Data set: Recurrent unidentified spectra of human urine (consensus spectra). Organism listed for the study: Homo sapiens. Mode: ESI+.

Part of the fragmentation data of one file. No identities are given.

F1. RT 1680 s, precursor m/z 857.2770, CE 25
|Product m/z|norm. int.|
|---|---|
|80.1092|21|
|83.0793|21|
|99.9191|27|
|107.0622|25|
|258.2435|28|
|269.1068|77|
|287.1173|222|
|305.1274|24|
|329.1279|68|
|385.1179|44|
|427.1291|189|
|429.6871|24|
|438.2314|28|
|445.1391|1000|
|451.1550|30|
|463.1496|167|
|501.3633|27|
|505.2158|26|
|550.6582|23|
|621.2652|23|
|673.2917|24|
|698.4446|21|
|777.9976|24|
|809.2203|25|
|844.8321|22|

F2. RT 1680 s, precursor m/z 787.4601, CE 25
|Product m/z|norm. int.|
|---|---|
|59.0481|32|
|70.0642|23|
|72.0798|24|
|86.0956|53|
|89.0589|63|
|104.1061|26|
|129.1012|17|
|133.0847|38|
|138.0542|17|
|184.0725|640|
|185.0759|34|
|186.0756|21|
|204.0860|16|
|233.0685|16|
|264.2680|82|
|311.2944|64|
|367.1608|27|
|367.1944|18|
|422.0582|22|
|787.4597|1000|

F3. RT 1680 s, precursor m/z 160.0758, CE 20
|Product m/z|norm. int.|
|---|---|
|119.0494|89|
|128.0546|520|
|137.0599|1000|
|144.0678|26|
|146.0652|29|
|149.0698|27|
|160.0759|35|

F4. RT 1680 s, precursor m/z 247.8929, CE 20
|Product m/z|norm. int.|
|---|---|
|84.9598|60|
|136.9745|72|
|137.9641|75|
|141.9587|85|
|143.9868|87|
|155.9746|189|
|155.9978|59|
|157.8971|56|
|173.9975|215|
|175.9082|240|
|177.9924|242|
|178.0027|61|
|192.0080|316|
|193.9188|61|
|201.8865|97|
|202.0028|55|
|204.0081|293|
|204.0190|226|
|205.0009|119|
|205.0157|55|
|206.9171|88|
|207.0162|1000|
|218.0235|225|
|219.0910|60|
|219.8973|266|
|222.0186|645|
|224.8814|64|
|224.9021|192|
|224.9274|976|
|224.9705|247|
|225.0432|158|
|230.1395|71|
|234.8026|57|
|237.9084|805|
|242.9065|53|
|242.9826|55|

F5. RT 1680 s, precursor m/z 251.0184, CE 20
|Product m/z|norm. int.|
|---|---|
|166.0019|967|
|209.9917|1000|
|215.0072|20|
|228.0023|217|
|251.0183|101|

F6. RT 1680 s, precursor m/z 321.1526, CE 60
|Product m/z|norm. int.|
|---|---|
|51.9399|58|
|55.9344|27|
|56.9649|158|
|57.9347|26|
|59.9405|33|
|70.9555|20|
|72.9372|30|
|84.9598|1000|
|88.9524|21|
|92.9663|20|
|98.0600|43|
|100.0757|28|
|102.9704|183|
|103.1111|20|
|113.8695|28|
|113.9635|49|
|116.9717|38|
|116.9862|24|
|117.9454|22|
|119.0014|28|
|120.9807|68|
|125.9859|48|
|165.9237|21|
|172.0055|34|
|178.8925|22|
|180.8879|112|
|184.8596|123|
|185.8574|23|
|191.0606|21|
|201.8519|24|
|208.8828|82|
|214.2370|24|
|221.9144|33|
|309.0656|21|

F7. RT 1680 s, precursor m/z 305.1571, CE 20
|Product m/z|norm. int.|
|---|---|
|84.9595|39|
|102.9698|8|
|144.9805|6|
|158.9964|6|
|170.9963|15|
|174.9912|8|
|204.8887|18|
|205.0020|6|
|212.8770|14|
|222.8598|67|
|222.8978|11|
|222.9082|15|
|230.8877|13|
|237.0278|5|
|240.8722|212|
|240.9189|21|
|241.8695|25|
|245.9147|6|
|258.8815|173|
|259.8793|29|
|263.8901|36|
|264.8884|5|
|265.0229|41|
|276.8933|10|
|281.8981|24|
|283.0317|7|
|305.1571|1000|

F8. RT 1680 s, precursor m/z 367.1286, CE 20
|Product m/z|norm. int.|
|---|---|
|277.0964|33|
|321.1227|1000|
|325.8711|34|
|343.8814|49|

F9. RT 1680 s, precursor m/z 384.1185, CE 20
|Product m/z|norm. int.|
|---|---|
|64.0273|23|
|107.9667|33|
|138.0270|29|
|139.9877|28|
|159.0206|30|
|238.2668|27|
|248.0348|40|
|285.8743|43|
|315.8857|28|
|318.0571|28|
|319.8228|169|
|319.8524|40|
|319.8864|41|
|321.1220|1000|
|328.0807|34|
|336.8950|55|
|337.8335|451|
|337.8959|237|
|338.8351|59|
|355.8224|57|
|355.8440|53|
|360.8495|36|
|361.8470|28|
|376.8698|29|
|379.8451|33|
|384.1179|160|

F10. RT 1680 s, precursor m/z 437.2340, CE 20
|Product m/z|norm. int.|
|---|---|
|60.9007|15|
|68.0849|13|
|145.8210|14|
|162.0817|7|
|170.0040|12|
|202.2592|13|
|247.1404|14|
|360.8531|15|
|372.7749|13|
|372.8196|12|
|373.7718|18|
|373.8175|23|
|388.1167|11|
|390.8327|16|
|391.7827|13|
|414.1281|14|
|437.2366|1000|

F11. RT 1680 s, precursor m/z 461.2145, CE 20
|Product m/z|norm. int.|
|---|---|
|142.0044|33|
|170.9538|35|
|214.9175|78|
|230.8899|54|
|232.9282|184|
|238.7531|33|
|248.9008|140|
|250.9385|70|
|251.8449|43|
|251.8986|57|
|255.9434|45|
|266.9113|36|
|269.9086|45|
|311.2946|56|
|331.8448|39|
|349.8555|86|
|378.8200|35|
|379.1655|96|
|383.7120|33|
|387.8239|43|
|389.8184|67|
|392.1513|45|
|396.8038|43|
|396.8312|53|
|397.1727|234|
|397.7991|62|
|397.8305|54|
|414.8144|49|
|414.8778|39|
|415.1826|1000|
|420.1877|54|
|433.1935|624|
|438.1989|147|
|447.7727|33|
|451.2030|49|
|456.2088|86|

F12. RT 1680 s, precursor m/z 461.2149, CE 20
|Product m/z|norm. int.|
|---|---|
|78.9171|45|
|178.2283|115|
|214.9176|178|
|230.8896|77|
|232.9285|290|
|247.9037|89|
|248.9006|308|
|250.9395|70|
|251.8992|68|
|255.9442|76|
|266.9109|79|
|269.9096|68|
|271.9163|57|
|282.9055|64|
|300.9144|51|
|311.2946|46|
|331.8448|77|
|349.8564|138|
|369.8114|61|
|379.1650|85|
|379.8189|57|
|386.8252|61|
|389.8192|96|
|396.8039|55|
|396.8331|80|
|397.1727|302|
|397.8309|62|
|406.8208|129|
|409.8144|56|
|414.7306|54|
|414.8153|69|
|415.1833|1000|
|433.1934|573|
|438.1989|144|
|451.2048|49|
|456.2083|93|

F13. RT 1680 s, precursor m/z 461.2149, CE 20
|Product m/z|norm. int.|
|---|---|
|50.9053|32|
|53.0529|33|
|61.0730|29|
|73.0086|56|
|163.0005|66|
|169.8112|44|
|214.9182|73|
|232.9287|109|
|248.9013|202|
|251.8998|70|
|271.9167|63|
|279.2034|60|
|291.2700|57|
|293.0940|49|
|372.0649|58|
|379.1375|64|
|379.1635|99|
|389.8188|94|
|396.8086|60|
|397.1738|239|
|397.8315|59|
|405.9082|61|
|415.1840|1000|
|415.2136|84|
|420.1892|81|
|433.1937|627|
|438.2007|225|
|456.2094|160|
|461.2159|58|

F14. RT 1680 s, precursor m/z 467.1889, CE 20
|Product m/z|norm. int.|
|---|---|
|81.0691|11|
|89.0588|18|
|95.0848|11|
|109.1003|9|
|133.0851|18|
|214.9170|29|
|232.9273|23|
|234.8851|28|
|236.8830|13|
|250.9006|24|
|252.8958|49|
|254.8937|20|
|283.1746|28|
|318.8760|45|
|336.8864|33|
|344.8740|14|
|362.8858|17|
|402.8231|12|
|439.8446|12|
|467.1888|1000|

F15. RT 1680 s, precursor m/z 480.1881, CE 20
|Product m/z|norm. int.|
|---|---|
|91.9274|65|
|102.8891|36|
|124.1197|56|
|128.8589|63|
|133.0855|50|
|143.9491|75|
|178.2258|196|
|248.2493|63|
|250.9010|88|
|251.8990|79|
|310.2557|69|
|352.0305|58|
|371.0257|55|
|394.9875|60|
|416.1437|124|
|434.1545|284|
|434.8654|237|
|439.1602|300|
|439.2892|55|
|452.1652|276|
|456.7755|62|
|457.1706|1000|
|457.2086|106|
|475.1834|304|
|480.1873|237|

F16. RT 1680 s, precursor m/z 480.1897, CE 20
|Product m/z|norm. int.|
|---|---|
|133.0856|49|
|232.8907|61|
|232.9281|72|
|233.8886|51|
|236.9548|48|
|245.0099|50|
|249.0006|55|
|250.9007|106|
|251.8993|149|
|267.8716|62|
|268.9119|56|
|284.8864|49|
|286.8835|50|
|287.8559|49|
|331.8452|130|
|349.8560|272|
|350.8160|92|
|368.8258|71|
|408.7896|115|
|411.8493|47|
|416.1440|148|
|416.3811|57|
|416.8041|56|
|416.8546|93|
|426.8004|71|
|433.7354|52|
|434.1547|375|
|434.7314|47|
|434.8649|412|
|439.1598|344|
|439.2805|52|
|452.1640|372|
|457.1700|1000|
|457.7699|56|
|475.1815|238|
|480.1873|158|

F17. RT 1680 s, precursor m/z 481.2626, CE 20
|Product m/z|norm. int.|
|---|---|
|57.0430|19|
|57.0572|23|
|67.0606|25|
|70.9651|19|
|103.0369|32|
|174.0822|33|
|227.0547|31|
|231.9107|19|
|289.1661|33|
|326.1755|33|
|331.8446|44|
|350.8147|42|
|350.8936|48|
|408.7895|37|
|416.8562|59|
|417.8541|39|
|434.8650|327|
|435.1535|48|
|435.8642|51|
|440.1622|38|
|453.1647|39|
|458.1698|108|
|476.1797|59|
|481.2620|1000|

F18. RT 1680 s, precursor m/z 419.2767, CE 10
|Product m/z|norm. int.|
|---|---|
|71.0846|5|
|336.8473|5|
|350.8922|18|
|354.8570|10|
|419.2768|1000|

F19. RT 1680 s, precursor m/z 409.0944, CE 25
|Product m/z|norm. int.|
|---|---|
|178.9189|21|
|232.9288|23|
|233.1159|117|
|233.1517|26|
|256.0148|103|
|257.9944|28|
|276.0040|40|
|309.0542|108|
|311.0417|20|
|312.0411|23|
|322.0625|124|
|324.0775|960|
|324.0998|32|
|326.0590|20|
|340.0723|57|
|353.0435|187|
|367.1073|25|
|368.0677|1000|
|369.0693|25|
|371.0545|76|
|386.0782|205|

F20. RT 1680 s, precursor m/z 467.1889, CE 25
|Product m/z|norm. int.|
|---|---|
|57.0691|20|
|71.0847|18|
|89.0588|17|
|95.0846|22|
|109.1002|21|
|133.0849|21|
|188.9176|18|
|206.9284|29|
|214.9169|38|
|232.8895|14|
|232.9276|50|
|234.8850|35|
|236.8821|15|
|250.9001|35|
|252.8958|69|
|254.8933|29|
|270.9063|20|
|283.1751|13|
|318.8756|26|
|336.8863|29|
|362.8846|14|
|409.1834|13|
|467.1887|1000|

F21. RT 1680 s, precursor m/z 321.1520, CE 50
|Product m/z|norm. int.|
|---|---|
|51.9400|32|
|54.9374|25|
|56.9647|72|
|69.0272|25|
|84.9599|1000|
|98.0600|36|
|102.9704|208|
|113.9636|41|
|114.0659|49|
|120.9808|73|
|125.9861|79|
|135.9566|27|
|143.9967|49|
|163.8853|40|
|166.8499|26|
|167.8472|34|
|172.0051|35|
|173.0783|58|
|180.8880|71|
|184.8598|215|
|185.8578|36|
|201.8524|40|
|203.9042|36|
|208.8824|109|
|213.8905|26|
|221.9147|80|
|226.8931|61|
|231.8986|29|
|249.9099|24|
|264.1085|22|
|318.0424|24|
|319.2271|24|
|321.1517|37|

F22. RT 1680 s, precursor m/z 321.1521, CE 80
|Product m/z|norm. int.|
|---|---|
|51.9401|126|
|54.9376|28|
|55.9344|73|
|56.9422|23|
|56.9649|605|
|57.9348|56|
|58.9326|50|
|59.9404|55|
|60.9577|34|
|72.9372|56|
|74.9309|39|
|84.9599|1000|
|88.9525|40|
|90.9478|35|
|97.9911|21|
|98.0600|22|
|102.9704|252|
|113.8695|41|
|113.9636|29|
|114.8675|21|
|117.9455|26|
|120.9810|109|
|125.9861|54|
|130.0514|21|
|130.9331|28|
|135.9564|21|
|163.8852|26|
|172.0052|21|
|176.9161|22|
|180.8886|124|
|184.8598|68|
|299.1894|23|

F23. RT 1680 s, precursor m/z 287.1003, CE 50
|Product m/z|norm. int.|
|---|---|
|56.9646|226|
|57.9344|24|
|59.9300|36|
|76.9326|32|
|81.0695|23|
|84.9595|1000|
|85.0282|61|
|91.0538|28|
|94.9432|34|
|102.9701|226|
|116.9716|23|
|117.9593|111|
|118.9671|38|
|120.9807|77|
|125.9861|70|
|143.9964|25|
|148.8988|224|
|150.9208|27|
|166.9092|216|
|184.9196|62|
|189.9251|45|
|194.9040|45|
|212.8795|119|
|222.8990|21|
|230.8899|59|
|235.8954|23|

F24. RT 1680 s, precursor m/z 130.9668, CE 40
|Product m/z|norm. int.|
|---|---|
|56.9651|26|
|57.9351|30|
|60.0638|23|
|67.9351|69|
|68.9524|53|
|71.9296|290|
|72.9374|123|
|78.9993|54|
|84.0447|37|
|84.0811|28|
|85.0071|107|
|85.0481|22|
|88.0045|938|
|89.9067|141|
|89.9402|89|
|90.9480|122|
|91.0546|27|
|95.0124|32|
|97.0100|269|
|97.9539|21|
|98.9617|52|
|102.9567|25|
|103.0545|23|
|107.9508|194|
|111.0205|44|
|113.9641|78|
|115.9644|1000|
|116.9723|175|
|125.9613|88|
|126.9725|75|
|130.9668|63|

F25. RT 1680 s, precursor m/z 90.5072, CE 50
|Product m/z|norm. int.|
|---|---|
|56.0496|54|
|56.9649|483|
|57.9350|1000|
|58.9328|68|
|69.0335|22|
|72.9373|53|
|74.9377|138|
|75.9356|220|
|82.0651|26|
|84.9459|40|

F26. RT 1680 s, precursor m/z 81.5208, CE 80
|Product m/z|norm. int.|
|---|---|
|53.0387|73|
|54.9376|59|
|56.9650|1000|
|63.9286|115|
|67.0417|193|

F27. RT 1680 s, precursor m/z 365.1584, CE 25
|Product m/z|norm. int.|
|---|---|
|64.0508|13|
|76.0084|13|
|84.9598|55|
|93.8778|14|
|113.8609|12|
|114.0533|25|
|141.0767|22|
|183.0298|23|
|183.8327|13|
|232.9286|52|
|233.0707|51|
|259.0889|23|
|274.7925|23|
|276.3122|14|
|276.7665|14|
|277.0970|35|
|277.8646|21|
|300.8029|27|
|304.3692|26|
|318.8140|29|
|319.8682|25|
|321.1237|38|
|323.8719|32|
|341.7976|60|
|342.8008|28|
|342.8488|25|
|359.8354|26|
|365.1576|1000|

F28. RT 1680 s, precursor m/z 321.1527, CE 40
|Product m/z|norm. int.|
|---|---|
|56.9648|22|
|84.9599|1000|
|102.9705|196|
|114.0660|20|
|117.9794|21|
|120.9810|62|
|125.9863|70|
|143.9968|24|
|163.0279|41|
|169.0192|26|
|173.0785|182|
|177.9953|36|
|178.2254|23|
|184.8599|77|
|189.0439|21|
|194.8444|31|
|194.8943|44|
|202.0386|24|
|207.0541|26|
|208.8825|31|
|212.9050|140|
|221.9142|24|
|226.8927|21|
|230.9154|29|
|233.0697|24|
|321.1521|162|

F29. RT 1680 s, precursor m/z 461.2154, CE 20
|Product m/z|norm. int.|
|---|---|
|104.1081|56|
|133.0865|51|
|137.9218|41|
|147.0343|50|
|159.1497|27|
|174.2050|50|
|214.9180|55|
|219.1153|27|
|230.8896|70|
|232.9287|90|
|233.8883|53|
|248.9011|146|
|251.8993|100|
|270.8212|54|
|330.2231|42|
|369.1990|45|
|373.8216|53|
|379.1646|135|
|397.1731|148|
|415.0731|71|
|415.1837|1000|
|420.1887|86|
|433.1936|695|
|438.1994|169|
|456.2111|138|

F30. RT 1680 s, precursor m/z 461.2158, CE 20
|Product m/z|norm. int.|
|---|---|
|70.0949|58|
|117.8973|59|
|128.8426|38|
|131.0282|61|
|199.7694|60|
|228.1188|58|
|248.9011|225|
|396.8319|99|
|397.1730|289|
|408.7749|57|
|415.1837|1000|
|420.1904|70|
|433.1933|480|
|438.1990|158|
|456.2111|80|

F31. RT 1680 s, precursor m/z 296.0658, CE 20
|Product m/z|norm. int.|
|---|---|
|84.9600|31|
|189.0437|55|
|200.8943|67|
|207.0543|75|
|208.0141|46|
|214.8738|23|
|214.9179|426|
|218.9050|131|
|231.8989|50|
|232.9285|722|
|233.0700|1000|
|246.8998|42|
|249.8521|82|
|249.8867|43|
|249.9308|32|
|250.9391|214|
|251.0805|230|
|252.0405|89|
|254.9495|25|
|255.8814|24|
|255.9444|119|
|267.8979|37|
|272.8668|73|
|273.8480|91|
|273.9549|29|
|274.0966|20|
|290.8769|27|
|296.0662|557|

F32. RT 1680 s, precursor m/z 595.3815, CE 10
|Product m/z|norm. int.|
|---|---|
|548.9818|5|
|571.9987|5|
|595.3812|1000|

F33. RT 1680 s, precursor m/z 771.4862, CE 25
|Product m/z|norm. int.|
|---|---|
|771.4856|1000|

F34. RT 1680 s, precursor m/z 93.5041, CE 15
|Product m/z|norm. int.|
|---|---|
|51.9401|50|
|70.0041|22|
|71.0293|99|
|79.0094|30|
|81.9960|332|
|91.0013|1000|
|91.0230|28|

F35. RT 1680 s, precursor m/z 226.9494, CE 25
|Product m/z|norm. int.|
|---|---|
|90.9764|1000|
|114.0655|26|
|117.9790|81|
|158.9628|45|
|161.9681|66|
|184.0979|31|

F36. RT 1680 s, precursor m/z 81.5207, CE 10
|Product m/z|norm. int.|
|---|---|
|54.0339|20|
|56.9649|1000|
|70.0127|98|
|79.0180|804|

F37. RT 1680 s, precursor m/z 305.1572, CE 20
|Product m/z|norm. int.|
|---|---|
|305.1574|1000|

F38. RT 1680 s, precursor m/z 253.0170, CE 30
|Product m/z|norm. int.|
|---|---|
|100.0759|82|
|155.9749|37|
|168.0006|1000|
|207.0160|33|
|209.0271|29|
|211.9903|74|
|230.0008|37|
|253.0169|20|

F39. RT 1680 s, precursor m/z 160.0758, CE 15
|Product m/z|norm. int.|
|---|---|
|119.0494|170|
|128.0545|1000|
|137.0600|973|
|140.0645|28|
|144.0678|25|
|149.0699|25|
|160.0760|37|

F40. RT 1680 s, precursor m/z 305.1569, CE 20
|Product m/z|norm. int.|
|---|---|
|305.1573|1000|
